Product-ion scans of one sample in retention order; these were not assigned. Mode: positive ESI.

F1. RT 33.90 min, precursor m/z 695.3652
```
525.228: 100
695.359: 39
526.232: 36
204.093: 8
527.239: 7
543.246: 6
379.173: 6
177.014: 5
273.259: 4
528.244: 4
```

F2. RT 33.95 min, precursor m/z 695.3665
```
525.228: 100
695.359: 30
526.234: 22
527.229: 5
379.162: 4
215.101: 4
252.060: 3
126.033: 3
158.970: 3
386.231: 3
```

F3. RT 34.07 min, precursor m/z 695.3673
```
525.227: 100
695.360: 38
526.233: 17
527.240: 7
215.107: 6
379.175: 4
356.920: 4
251.123: 3
233.105: 3
177.011: 3
```

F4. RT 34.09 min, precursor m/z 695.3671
```
525.230: 100
695.363: 34
526.228: 27
527.235: 8
267.105: 7
233.117: 7
399.906: 6
264.277: 6
195.805: 6
235.079: 6
```

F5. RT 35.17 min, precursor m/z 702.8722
```
226.953: 100
158.963: 41
294.938: 27
362.928: 23
223.063: 10
90.976: 10
355.070: 8
81.067: 8
430.905: 8
227.957: 7
```

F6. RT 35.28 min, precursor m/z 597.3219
```
597.314: 100
226.949: 18
256.060: 11
435.192: 11
158.965: 10
189.075: 8
396.910: 8
128.954: 7
```

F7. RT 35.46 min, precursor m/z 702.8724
```
226.952: 100
158.964: 37
362.923: 27
294.935: 19
212.947: 12
430.911: 12
355.074: 10
160.969: 9
196.142: 9
227.201: 9
```

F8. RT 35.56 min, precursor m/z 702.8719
```
226.952: 100
294.939: 44
158.964: 28
430.921: 19
295.944: 17
362.926: 17
150.049: 9
228.959: 9
294.977: 8
264.263: 8
```

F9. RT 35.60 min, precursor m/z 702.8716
```
226.952: 100
294.941: 29
158.964: 16
362.931: 11
430.913: 9
227.966: 6
372.107: 6
90.981: 5
297.087: 5
355.070: 5
```

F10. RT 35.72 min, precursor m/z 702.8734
```
226.952: 100
158.964: 17
294.940: 17
227.201: 11
355.072: 10
362.925: 8
430.915: 7
357.093: 5
366.183: 5
298.010: 5
```

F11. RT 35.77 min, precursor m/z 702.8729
```
226.951: 100
158.964: 39
294.937: 37
362.927: 15
355.070: 14
161.009: 7
520.204: 7
424.885: 6
271.228: 6
317.074: 6
```

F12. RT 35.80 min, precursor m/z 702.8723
```
226.951: 100
227.952: 18
294.941: 16
430.912: 15
158.965: 14
362.928: 13
355.064: 9
90.977: 7
407.272: 7
135.096: 6
```

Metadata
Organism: Pseudomonas aeruginosa
Acquired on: maXis
Preparation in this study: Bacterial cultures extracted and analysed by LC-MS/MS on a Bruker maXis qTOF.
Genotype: phzF2 transposon insertion mutant
Strain: PAO1 phzF2 transposon mutant
Study: Paeruginosa PAO1 - PhzF2 metabolomics
